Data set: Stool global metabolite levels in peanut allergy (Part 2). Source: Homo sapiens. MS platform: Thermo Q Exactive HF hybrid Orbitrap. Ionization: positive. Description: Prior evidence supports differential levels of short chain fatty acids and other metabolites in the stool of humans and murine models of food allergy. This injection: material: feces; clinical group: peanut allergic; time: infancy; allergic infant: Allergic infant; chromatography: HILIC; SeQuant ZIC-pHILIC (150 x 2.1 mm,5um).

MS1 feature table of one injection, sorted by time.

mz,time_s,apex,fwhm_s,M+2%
86.097,317,2.6e5,14,-
146.981,317,2.3e5,42,-
114.055,317,1.6e5,21,-
278.161,317,1.1e5,79,-
292.674,317,1.1e5,36,-
150.078,318,8.1e5,17,-
506.277,318,5.6e5,31,-
128.071,318,3.7e5,30,-
282.121,318,2.6e5,19,-
292.140,318,2.3e5,40,-
213.099,318,2.0e5,57,-
134.082,318,1.9e5,19,-
253.112,318,1.5e5,29,-
358.111,318,1.5e5,59,-
303.144,318,1.4e5,33,-
154.062,318,1.4e5,14,-
502.290,318,1.4e5,19,-
248.150,318,1.2e5,63,-
394.137,318,9.8e4,21,-
222.099,319,8.0e5,14,-
212.103,319,5.9e5,35,-
506.281,319,5.8e5,26,-
255.132,319,3.0e5,49,-
156.066,319,2.7e5,29,-
376.126,319,2.5e5,56,-
195.077,319,2.5e5,26,-
102.092,319,2.4e5,35,-
136.062,319,2.3e5,15,-
365.190,319,1.9e5,64,-
152.065,319,1.5e5,19,-
246.171,319,1.5e5,25,-
213.124,319,1.3e5,43,-
303.146,319,1.2e5,44,-
272.122,319,1.1e5,22,-
186.113,319,1.1e5,26,-
124.014,321,4.2e5,13,-
147.077,321,3.4e5,21,-
442.319,321,2.5e5,68,-
114.056,321,2.4e5,35,-
282.118,321,2.2e5,27,-
282.152,321,1.4e5,34,-
74.061,321,1.4e5,55,-
192.102,321,1.1e5,20,-
125.037,321,1.0e5,10,-
170.082,322,3.0e5,23,-
292.175,322,2.6e5,25,-
376.122,322,2.5e5,57,-
420.184,322,1.5e5,31,-
232.119,322,1.1e5,40,-
126.055,324,7.5e5,16,-
246.169,324,1.1e5,29,-
202.108,324,1.1e5,20,-
442.314,325,3.2e5,70,-
121.040,325,2.1e5,22,-
70.066,325,1.3e5,12,-
299.180,325,1.2e5,24,-
132.102,327,6.1e5,37,-
240.145,327,3.8e5,27,-
248.136,327,2.7e5,37,-
200.093,327,2.1e5,14,-
222.080,327,1.8e5,9,-
167.082,327,1.8e5,36,-
394.133,327,1.1e5,40,-
131.071,329,3.6e5,30,-
300.341,329,2.3e5,12,-
165.066,329,2.0e5,33,-
136.062,329,1.6e5,12,-
199.083,330,7.7e5,25,-
124.015,330,4.3e5,14,-
124.065,330,3.7e5,8,-
510.291,330,2.7e5,67,-
510.296,330,2.4e5,68,-
86.097,330,2.2e5,14,-
420.189,330,1.5e5,20,-
260.091,330,1.3e5,31,-
147.077,330,1.2e5,7,-
163.062,330,1.1e5,16,-
218.072,330,1.1e5,14,-
240.143,332,4.5e5,23,-
245.099,332,2.7e5,24,-
442.319,332,1.9e5,11,-
126.044,332,1.6e5,27,-
229.083,332,1.3e5,19,-
224.060,332,1.2e5,16,-
298.130,332,1.1e5,43,-
314.146,332,1.0e5,17,-
134.082,333,2.4e5,11,-
113.060,333,1.4e5,17,-
279.168,333,1.2e5,13,-
192.123,333,1.1e5,30,-
135.066,333,1.0e5,20,-
234.153,334,7.8e5,41,-
159.066,334,6.5e5,25,-
85.065,334,5.3e5,32,-
171.063,334,4.2e5,30,-
212.113,334,3.4e5,17,-
150.055,334,3.3e5,21,-
149.081,334,3.2e5,32,-
245.101,334,2.8e5,27,-
306.146,334,2.3e5,33,-
99.045,334,1.6e5,36,-
183.102,334,1.6e5,22,-
231.133,334,1.5e5,17,-
125.072,334,1.5e5,20,-
299.184,334,1.4e5,23,-
143.090,334,1.3e5,24,-
72.082,334,1.2e5,21,-
214.119,335,3.7e5,30,-
188.071,335,2.1e5,13,-
183.077,335,2.0e5,18,-
320.135,335,1.9e5,46,-
229.118,335,1.7e5,24,-
70.066,335,1.6e5,8,-
167.082,335,1.6e5,12,-
280.103,335,1.5e5,39,-
365.194,335,1.5e5,69,-
262.095,335,1.4e5,24,-
317.189,335,1.4e5,27,-
117.103,335,1.3e5,21,-
113.071,335,1.3e5,20,-
377.190,335,1.3e5,28,-
280.173,335,1.2e5,23,-
209.103,335,1.2e5,9,-
201.074,335,1.1e5,15,-
123.056,335,1.1e5,14,-
105.043,335,1.1e5,30,-
309.154,335,1.0e5,33,-
124.064,337,4.0e5,10,-
183.077,337,2.1e5,17,-
387.222,337,1.3e5,49,-
229.081,337,1.1e5,25,-
130.066,337,1.1e5,11,-
90.092,337,1.0e5,43,-
166.108,338,7.9e5,32,-
247.112,338,3.6e5,50,-
239.104,338,2.9e5,23,-
298.127,338,1.4e5,35,-
581.327,338,1.4e5,51,-
607.307,338,1.0e5,15,-
261.124,340,5.2e5,23,-
240.087,340,4.7e5,12,-
248.134,340,4.0e5,28,-
255.133,340,3.9e5,28,-
212.113,340,2.5e5,13,-
320.132,340,2.5e5,44,-
414.245,340,1.6e5,18,-
262.092,340,1.4e5,13,-
585.323,340,1.4e5,18,-
371.191,340,1.3e5,44,-
280.176,340,1.3e5,15,-
338.168,340,1.1e5,32,-
245.149,340,1.0e5,36,-
313.087,341,3.1e5,33,-
134.082,341,2.5e5,15,-
306.143,341,2.0e5,32,-
224.059,341,1.5e5,29,-
97.077,341,1.2e5,15,-
338.341,341,1.1e5,16,-
240.086,342,5.7e5,29,-
261.123,342,4.6e5,33,-
248.148,342,1.9e5,16,-
260.088,342,1.6e5,30,-
228.064,342,1.4e5,9,-
387.226,342,1.2e5,30,-
185.112,342,1.2e5,20,-
273.096,342,1.1e5,25,-
157.098,343,7.8e5,20,-
413.241,343,7.2e5,39,-
239.111,343,6.4e5,33,-
234.154,343,5.2e5,9,-
86.097,343,3.2e5,34,-
268.140,343,2.9e5,24,-
239.102,343,2.8e5,27,-
247.128,343,2.3e5,53,-
276.107,343,2.2e5,29,-
188.071,343,2.1e5,19,-
470.259,343,2.1e5,35,-
197.067,343,2.0e5,27,-
201.074,343,1.8e5,15,-
484.274,343,1.6e5,54,-
505.297,343,1.6e5,41,-
281.139,343,1.3e5,13,-
371.195,343,1.3e5,17,-
279.168,343,1.2e5,15,-
435.223,343,1.0e5,7,-
215.103,345,3.8e5,34,-
150.078,345,3.7e5,20,-
275.105,345,3.2e5,38,-
152.129,345,3.0e5,40,-
249.091,345,2.1e5,32,-
186.113,345,2.0e5,16,-
231.134,345,2.0e5,33,-
75.056,345,1.9e5,13,-
160.076,345,1.9e5,21,-
240.101,345,1.4e5,23,-
214.107,345,1.2e5,22,-
221.095,345,1.2e5,16,-
235.076,345,1.2e5,29,-
273.093,345,1.0e5,6,-
313.084,347,3.5e5,31,-
196.118,347,2.9e5,17,-
268.138,347,2.5e5,25,-
145.050,347,2.4e5,19,-
279.165,347,2.3e5,17,-
192.102,347,1.7e5,16,-
72.081,347,1.7e5,17,-
240.103,347,1.5e5,18,-
280.105,347,1.5e5,46,-
581.334,347,1.4e5,49,-
235.138,347,1.3e5,42,-
291.167,347,1.2e5,20,-
281.136,347,1.1e5,9,-
216.124,347,1.1e5,23,-
351.178,347,1.0e5,26,-
250.128,349,4.0e5,26,-
216.143,349,3.9e5,33,-
269.162,349,3.5e5,32,-
275.107,349,3.4e5,43,-
113.035,349,3.2e5,31,-
395.205,349,2.3e5,28,-
159.113,349,1.6e5,40,-
159.079,349,1.5e5,30,-
470.264,349,1.5e5,45,-
209.102,349,1.4e5,19,-
274.646,349,1.4e5,10,-
312.129,349,1.3e5,27,-
224.091,349,1.1e5,28,-
577.332,349,1.1e5,20,-
314.172,349,1.1e5,17,-
235.136,349,1.1e5,39,-
130.065,349,1.0e5,23,-
309.157,349,1.0e5,42,-
301.117,349,9.9e4,25,-
191.111,350,5.2e5,32,-
226.118,350,3.2e5,16,-
127.039,350,2.9e5,27,-
395.200,350,2.2e5,43,-
131.071,350,1.9e5,8,-
414.240,350,1.9e5,31,-
179.092,350,1.7e5,28,-
130.087,350,1.6e5,19,-
201.100,350,1.6e5,20,-
457.234,350,1.3e5,4,-
269.160,351,3.5e5,30,-
209.093,351,1.8e5,26,-
103.124,351,1.2e5,13,-
312.132,351,1.2e5,15,-
200.153,351,1.2e5,12,-
97.077,351,1.1e5,13,-
196.083,353,8.0e5,17,-
232.155,353,5.7e5,23,-
198.124,353,4.3e5,34,-
276.109,353,2.7e5,31,-
247.130,353,2.5e5,36,-
196.119,353,1.9e5,9,-
235.074,353,1.3e5,15,-
189.077,353,1.2e5,16,-
103.124,353,1.2e5,25,-
105.043,353,1.1e5,27,-
214.091,353,1.0e5,10,-
234.077,353,1.0e5,20,-
227.103,354,6.8e5,20,-
158.045,354,4.4e5,27,-
204.087,354,3.0e5,8,-
211.105,354,1.5e5,7,-
160.060,354,1.2e5,12,-
88.061,354,1.0e5,11,-
247.144,356,5.0e5,19,-
230.159,356,4.4e5,11,-
277.141,356,3.9e5,32,-
250.130,356,3.9e5,26,-
202.108,356,3.7e5,26,-
204.123,356,3.4e5,44,-
127.040,356,2.9e5,23,-
190.071,356,2.6e5,29,-
249.089,356,2.2e5,34,-
308.132,356,2.1e5,27,-
81.053,356,2.1e5,16,-
314.170,356,1.8e5,7,-
265.092,356,1.7e5,21,-
484.280,356,1.7e5,48,-
214.108,356,1.4e5,26,-
224.093,356,1.2e5,26,-
251.137,356,1.2e5,49,-
506.262,356,1.1e5,39,-
503.282,356,1.1e5,18,-
135.102,357,7.5e5,48,-
144.983,357,4.3e5,52,-
229.119,357,4.0e5,38,-
218.103,357,3.6e5,16,-
70.066,357,3.6e5,16,-
238.092,357,2.1e5,21,-
308.135,357,1.7e5,28,-
130.087,357,1.7e5,16,-
334.138,357,1.3e5,13,-
160.133,357,1.3e5,27,-
414.245,357,1.3e5,6,-
122.060,357,1.2e5,10,-
201.148,357,1.2e5,17,-
736.406,357,1.1e5,37,-
497.186,357,1.0e5,7,-
117.066,357,9.8e4,18,-
232.154,358,5.6e5,20,-
193.073,358,4.2e5,27,-
134.082,358,3.6e5,26,-
211.106,358,2.5e5,18,-
145.050,358,2.1e5,13,-
294.252,358,1.6e5,23,-
207.024,358,1.5e5,30,-
152.071,358,1.5e5,14,-
146.064,358,1.2e5,21,-
213.087,358,1.1e5,17,-
280.167,358,1.0e5,10,-
180.049,360,2.8e5,44,-
189.039,360,1.9e5,15,-
238.094,360,1.9e5,18,-
220.081,360,1.7e5,19,-
506.256,360,1.5e5,24,-
144.102,360,1.2e5,32,-
262.128,360,1.0e5,7,-
158.117,361,4.7e5,21,-
72.082,361,3.1e5,33,-
105.074,361,2.9e5,10,-
194.065,361,2.8e5,16,-
70.066,361,2.7e5,8,-
186.113,361,1.6e5,14,-
214.091,361,1.5e5,8,-
272.157,361,1.4e5,20,-
266.152,361,1.3e5,6,-
119.090,361,1.2e5,30,-
279.100,361,1.2e5,27,-
289.172,361,1.2e5,17,-
231.084,361,1.1e5,22,-
457.234,361,1.1e5,12,-
237.123,361,9.9e4,21,-
226.119,363,3.6e5,26,-
295.116,363,2.4e5,20,-
220.082,363,2.1e5,19,-
240.088,363,1.9e5,17,-
112.076,363,1.7e5,18,-
114.038,363,1.6e5,27,-
103.124,363,1.3e5,14,-
139.051,363,1.3e5,14,-
256.084,363,1.2e5,14,-
251.107,363,1.0e5,6,-
259.130,364,7.6e5,34,-
264.143,364,7.3e5,35,-
160.086,364,2.8e5,29,-
172.108,364,2.7e5,17,-
180.160,364,1.9e5,31,-
213.099,364,1.7e5,37,-
475.201,364,1.6e5,24,-
280.164,364,1.2e5,24,-
120.066,364,1.0e5,5,-
435.219,364,1.0e5,21,-
154.050,365,4.2e5,20,-
144.066,365,3.9e5,30,-
229.119,365,3.3e5,20,-
101.080,365,2.9e5,27,-
222.079,365,2.7e5,31,-
283.141,365,1.8e5,27,-
289.169,365,1.8e5,27,-
211.108,365,1.8e5,15,-
234.078,365,1.3e5,12,-
200.092,365,1.2e5,10,-
122.061,365,1.2e5,8,-
88.022,365,1.1e5,12,-
201.124,365,1.1e5,10,-
264.145,366,6.9e5,30,-
134.082,366,3.8e5,12,-
226.119,366,3.4e5,17,-
206.103,366,3.3e5,27,-
218.103,366,2.8e5,22,-
142.087,366,2.7e5,7,-
194.065,366,2.6e5,14,-
295.113,366,2.3e5,27,-
204.088,366,2.0e5,13,-
236.185,366,1.9e5,17,-
226.128,366,1.7e5,38,-
251.106,366,1.3e5,7,-
260.132,366,1.1e5,27,-
173.129,366,1.1e5,14,-
164.067,366,1.1e5,13,-
187.083,368,6.1e5,12,-
203.103,368,4.5e5,28,-
212.103,368,3.4e5,37,-
126.055,368,3.1e5,17,-
188.128,368,3.0e5,18,-
206.103,368,2.9e5,26,-
300.154,368,1.9e5,27,-
134.027,368,1.7e5,17,-
166.073,368,1.6e5,16,-
300.171,368,1.5e5,25,-
294.255,368,1.4e5,35,-
219.192,368,1.4e5,28,-
157.098,368,1.1e5,7,-
128.082,368,1.1e5,7,-
221.121,370,5.6e5,30,-
277.138,370,4.0e5,32,-
242.099,370,2.6e5,25,-
